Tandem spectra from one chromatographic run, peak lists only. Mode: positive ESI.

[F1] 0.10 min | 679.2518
large (>25%): m/z 337.1043	365.1362
small (<25%): m/z 338.1099	366.1406	367.1425

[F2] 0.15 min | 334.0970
large (>25%): m/z 105.0338	149.0598
small (<25%): m/z 106.0377	150.0631	197.0121	215.0245

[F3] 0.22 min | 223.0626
large (>25%): m/z 162.9939	163.9955	164.9915	190.9898	218.9844
small (<25%): m/z 98.9775	100.9814	105.0338	108.9610	116.9877	126.9720	128.9681	134.9977	136.0003	138.9761	144.9848	145.9840	146.9802	153.0089	154.9685	155.0107	155.9741	165.9938	172.9783	181.0038	181.0357	182.9612	183.0041	191.9901	192.9873	199.0471	200.9753	218.9445	219.9850	220.9837

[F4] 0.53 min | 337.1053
large (>25%): m/z 120.0801	337.1057
small (<25%): m/z 103.0530	105.0340	151.0618	166.0856	284.9322

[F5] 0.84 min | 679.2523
large (>25%): m/z 337.1049	365.1371	366.1415
small (<25%): m/z 338.1092	367.1378

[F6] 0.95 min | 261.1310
large (>25%): m/z 171.0871	180.0928	217.0755	261.1312
small (<25%): m/z 71.0499	85.0646	105.0330	107.0866	109.0427	115.0077	118.0468	125.0965	127.0065	127.0520	135.0596	138.0676	143.1063	144.0629	145.0206	147.0331	151.0724	155.0373	159.0316	162.0820	163.0277	173.0324	173.0487	177.0420	181.0550	182.0882	191.0591	199.0654	215.0284	218.0785	219.0739	235.0856

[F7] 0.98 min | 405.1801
large (>25%): m/z 199.0653	217.0753	235.0864	245.0714	263.0810
small (<25%): m/z 105.0342	125.0979	149.0626	163.0757	181.0546	188.0698	200.0670	217.0277	218.0778	227.0583	228.0613	235.0404	236.0876	246.0750	264.0887	285.0680	323.1560	341.1628	359.1814

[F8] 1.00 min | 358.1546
large (>25%): m/z 199.0645	217.0756	235.0874	245.0704
small (<25%): m/z 105.0336	114.0897	125.0970	140.0478	143.1098	151.0732	160.0817	163.0766	173.0553	180.0914	181.0551	183.0987	188.0592	199.1134	205.0376	215.0283	216.0544	218.0806	219.0806	227.0586	233.0486	236.0889	240.0891	246.0729	246.1501	263.0804

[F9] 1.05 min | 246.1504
large (>25%): m/z 136.0737	151.0770	160.0820	188.0600	206.0705
small (<25%): m/z 84.9597	96.0808	114.0923	142.0711	152.0385	153.0743	154.0847	159.0322	161.0864	162.0782	170.0497	173.0485	199.0662	199.1158	217.0758	235.0874

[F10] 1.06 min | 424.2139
large (>25%): m/z 198.0449	216.0555	234.0658
small (<25%): m/z 84.9589	114.0915	170.0506	180.9920	188.0614	206.0699	217.0578	235.0689	311.1299	312.1368	329.1392

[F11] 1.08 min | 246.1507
large (>25%): m/z 136.0738	151.0765	160.0821	206.0712
small (<25%): m/z 96.0806	114.0921	142.0719	152.0393	154.0852	159.0363	170.0504	173.0483	181.0565	188.0595	189.0643	191.0621	199.0655	199.1147	217.0770

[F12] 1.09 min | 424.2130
large (>25%): m/z 216.0550	234.0665
small (<25%): m/z 84.9610	114.0924	149.0590	152.9950	170.0486	188.0587	198.0450	199.0484	206.0703	217.0585	235.0684	311.1296	312.1301	329.1400

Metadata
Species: Homo sapiens
Instrument: maXis
Preparation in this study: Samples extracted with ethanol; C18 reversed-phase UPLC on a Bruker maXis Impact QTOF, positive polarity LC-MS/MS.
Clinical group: healthy late preterm infant
Method: C18 RP-UPLC maXis Impact positive mode
Material: oral cavity swab
Keywords: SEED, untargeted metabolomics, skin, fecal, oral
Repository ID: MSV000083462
